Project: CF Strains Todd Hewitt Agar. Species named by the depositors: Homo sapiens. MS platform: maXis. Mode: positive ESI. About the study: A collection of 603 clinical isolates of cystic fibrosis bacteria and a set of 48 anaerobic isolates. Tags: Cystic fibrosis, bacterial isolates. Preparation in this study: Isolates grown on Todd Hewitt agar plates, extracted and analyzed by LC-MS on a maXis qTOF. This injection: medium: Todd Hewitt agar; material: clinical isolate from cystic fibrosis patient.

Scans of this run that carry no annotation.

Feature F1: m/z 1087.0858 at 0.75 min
mass=922.0065;height=100
mass=923.0086;height=33
mass=166.0874;height=26
mass=922.2698;height=9
mass=924.0226;height=9
mass=922.1050;height=7
mass=120.0812;height=7
mass=254.1568;height=6
mass=797.5045;height=6
mass=718.0312;height=6

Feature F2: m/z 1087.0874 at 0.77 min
mass=922.0094;height=100
mass=166.0859;height=27
mass=923.0166;height=25
mass=120.0786;height=16
mass=924.0117;height=8
mass=167.1090;height=7
mass=149.0596;height=7
mass=717.6960;height=7
mass=608.1206;height=7
mass=231.0715;height=6

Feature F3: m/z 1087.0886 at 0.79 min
mass=922.0080;height=100
mass=166.0870;height=21
mass=923.0206;height=20
mass=279.7476;height=9
mass=561.2583;height=6
mass=246.9208;height=6
mass=310.1183;height=6
mass=154.0897;height=6
mass=120.0798;height=5
mass=524.2507;height=5

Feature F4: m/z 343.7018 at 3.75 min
mass=229.1551;height=100
mass=214.1292;height=70
mass=169.1075;height=65
mass=311.1805;height=50
mass=197.1015;height=48
mass=157.1109;height=37
mass=120.0804;height=36
mass=112.0876;height=31
mass=155.0811;height=30
mass=153.1409;height=26

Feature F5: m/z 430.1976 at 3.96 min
mass=380.6634;height=100
mass=310.1586;height=45
mass=430.1979;height=37
mass=381.1647;height=24
mass=310.6634;height=17
mass=371.6759;height=14
mass=365.6734;height=13
mass=381.6689;height=11
mass=263.1358;height=10
mass=120.0813;height=10

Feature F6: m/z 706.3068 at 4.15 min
mass=706.3093;height=100
mass=229.1526;height=81
mass=440.2482;height=48
mass=428.2112;height=36
mass=230.1142;height=30
mass=527.2748;height=27
mass=376.1782;height=24
mass=215.1362;height=21
mass=375.1925;height=21
mass=212.1415;height=21

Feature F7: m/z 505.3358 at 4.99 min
mass=505.3348;height=100
mass=233.1897;height=19
mass=90.9806;height=19
mass=244.1535;height=18
mass=353.7971;height=17
mass=95.1088;height=17
mass=229.0906;height=17
mass=319.2307;height=16
mass=342.1904;height=16
mass=312.8589;height=16

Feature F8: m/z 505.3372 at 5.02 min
mass=505.3304;height=100
mass=84.0782;height=15
mass=176.0766;height=15
mass=171.0120;height=15
mass=319.0424;height=15
mass=374.0766;height=15
mass=110.0732;height=14
mass=185.1676;height=14
mass=236.9803;height=14
mass=240.9074;height=14

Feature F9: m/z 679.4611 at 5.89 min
mass=679.4628;height=100
mass=442.4570;height=16
mass=454.0097;height=14
mass=586.9980;height=14
mass=149.0105;height=13
mass=677.6479;height=13
mass=247.1242;height=12
mass=357.0013;height=12
mass=496.0658;height=12
mass=677.4565;height=12

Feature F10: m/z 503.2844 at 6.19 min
mass=503.2790;height=100
mass=457.2800;height=19
mass=264.9888;height=17
mass=133.1027;height=15
mass=143.0973;height=15
mass=110.0752;height=14
mass=224.9449;height=14
mass=229.1533;height=13
mass=321.1760;height=13
mass=86.0951;height=13

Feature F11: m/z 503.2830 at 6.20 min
mass=503.2806;height=100
mass=457.2755;height=30
mass=458.3230;height=20
mass=458.2742;height=19
mass=224.9361;height=16
mass=435.3144;height=15
mass=252.9581;height=14
mass=289.0538;height=14
mass=214.0982;height=14
mass=131.0103;height=13

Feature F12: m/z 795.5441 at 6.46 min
mass=795.5425;height=100
mass=246.9397;height=13
mass=365.0007;height=13
mass=175.0314;height=12
mass=583.8663;height=12
mass=568.8051;height=12
mass=149.0362;height=11
mass=677.0422;height=11
mass=628.9242;height=11
mass=565.1272;height=10

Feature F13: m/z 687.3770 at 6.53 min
mass=409.1888;height=100
mass=410.1928;height=19
mass=335.1520;height=18
mass=353.1643;height=16
mass=411.1944;height=9
mass=317.1457;height=6
mass=318.1462;height=6
mass=410.2650;height=6
mass=354.1744;height=5
mass=539.2546;height=5

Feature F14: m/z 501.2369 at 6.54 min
mass=335.1540;height=100
mass=409.1875;height=75
mass=353.1636;height=51
mass=317.1430;height=41
mass=336.1583;height=20
mass=335.2208;height=17
mass=354.1690;height=17
mass=318.1371;height=15
mass=390.1203;height=15
mass=323.1597;height=15

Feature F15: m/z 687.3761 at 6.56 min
mass=409.1881;height=100
mass=335.1541;height=34
mass=353.1626;height=32
mass=323.1573;height=19
mass=410.1995;height=15
mass=121.1015;height=15
mass=409.7215;height=14
mass=685.4328;height=14
mass=169.0161;height=13
mass=469.1727;height=12

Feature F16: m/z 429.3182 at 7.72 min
mass=429.3167;height=100
mass=90.9787;height=13
mass=140.9984;height=11
mass=370.2114;height=10
mass=208.1140;height=9
mass=141.0716;height=8
mass=299.2722;height=8
mass=355.2107;height=8
mass=132.1049;height=8
mass=312.2827;height=8

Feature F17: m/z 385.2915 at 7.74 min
mass=385.2930;height=100
mass=324.3236;height=29
mass=188.1360;height=11
mass=207.1286;height=10
mass=109.0973;height=10
mass=269.0302;height=10
mass=193.0651;height=9
mass=119.0853;height=9
mass=382.3422;height=9
mass=95.0836;height=8

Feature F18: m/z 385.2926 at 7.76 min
mass=385.2914;height=100
mass=324.3223;height=29
mass=281.0965;height=17
mass=184.1360;height=14
mass=127.0096;height=14
mass=109.0972;height=13
mass=325.3196;height=13
mass=131.0037;height=12
mass=349.2987;height=12
mass=165.0241;height=12

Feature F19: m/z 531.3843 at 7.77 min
mass=531.3874;height=100
mass=222.8781;height=13
mass=158.1236;height=13
mass=176.0584;height=13
mass=244.1273;height=13
mass=527.4841;height=12
mass=135.0042;height=11
mass=341.8929;height=11
mass=333.1317;height=11
mass=246.9120;height=10

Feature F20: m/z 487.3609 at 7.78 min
mass=487.3589;height=100
mass=271.9861;height=16
mass=266.0066;height=16
mass=273.1117;height=14
mass=123.1193;height=14
mass=175.1206;height=14
mass=327.0101;height=14
mass=311.2930;height=13
mass=281.1399;height=13
mass=166.1394;height=12

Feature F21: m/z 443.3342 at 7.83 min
mass=443.3328;height=100
mass=441.4182;height=19
mass=284.2681;height=12
mass=353.2328;height=12
mass=135.1172;height=11
mass=165.0903;height=11
mass=190.0907;height=10
mass=180.9049;height=10
mass=323.1711;height=9
mass=283.2603;height=9

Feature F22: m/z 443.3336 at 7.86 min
mass=443.3339;height=100
mass=341.3158;height=12
mass=109.0994;height=8
mass=311.2437;height=8
mass=341.3489;height=8
mass=340.3379;height=8
mass=85.0673;height=8
mass=129.0971;height=7
mass=335.0864;height=7
mass=84.0801;height=7

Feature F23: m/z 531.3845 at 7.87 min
mass=531.3866;height=100
mass=148.0333;height=20
mass=439.1683;height=16
mass=191.0705;height=14
mass=179.1420;height=14
mass=415.9056;height=13
mass=158.1285;height=13
mass=379.0222;height=13
mass=279.1898;height=12
mass=292.0089;height=12

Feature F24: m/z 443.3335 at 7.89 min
mass=443.3315;height=100
mass=341.3252;height=22
mass=315.3219;height=14
mass=283.2671;height=13
mass=150.1281;height=12
mass=247.0932;height=11
mass=176.0663;height=10
mass=177.0912;height=10
mass=120.9868;height=10
mass=327.2294;height=10

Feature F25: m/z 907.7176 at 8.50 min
mass=465.3556;height=100
mass=466.3631;height=46
mass=467.3589;height=13
mass=465.4256;height=12
mass=242.2874;height=8
mass=793.6256;height=8
mass=604.4355;height=7
mass=905.6051;height=7
mass=655.4210;height=7
mass=706.2660;height=7

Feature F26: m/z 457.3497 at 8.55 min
mass=457.3510;height=100
mass=430.1703;height=9
mass=273.9826;height=8
mass=235.8310;height=7
mass=331.1567;height=7
mass=427.0917;height=7
mass=423.2142;height=7
mass=454.4967;height=7
mass=373.0123;height=6
mass=149.0945;height=6

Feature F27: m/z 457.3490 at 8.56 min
mass=457.3470;height=100
mass=295.2323;height=11
mass=155.0783;height=10
mass=268.0134;height=10
mass=105.0735;height=8
mass=162.9465;height=8
mass=367.1266;height=8
mass=135.0016;height=7
mass=423.2180;height=7
mass=137.1326;height=7

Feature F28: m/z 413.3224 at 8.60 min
mass=413.3232;height=100
mass=411.5017;height=13
mass=330.9611;height=11
mass=172.0585;height=11
mass=221.0739;height=10
mass=100.0430;height=9
mass=165.0875;height=9
mass=126.0500;height=8
mass=186.0123;height=8
mass=257.2474;height=8

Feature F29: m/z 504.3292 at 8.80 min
mass=504.3291;height=100
mass=444.3083;height=62
mass=236.1282;height=35
mass=254.1368;height=31
mass=445.3121;height=27
mass=332.1777;height=24
mass=190.1237;height=16
mass=392.2111;height=15
mass=390.1920;height=13
mass=148.1131;height=12

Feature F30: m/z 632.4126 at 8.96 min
mass=632.4056;height=100
mass=460.2693;height=40
mass=630.3945;height=21
mass=572.3834;height=17
mass=463.2328;height=17
mass=455.3190;height=15
mass=390.2042;height=15
mass=387.1495;height=14
mass=520.3141;height=14
mass=291.1092;height=13
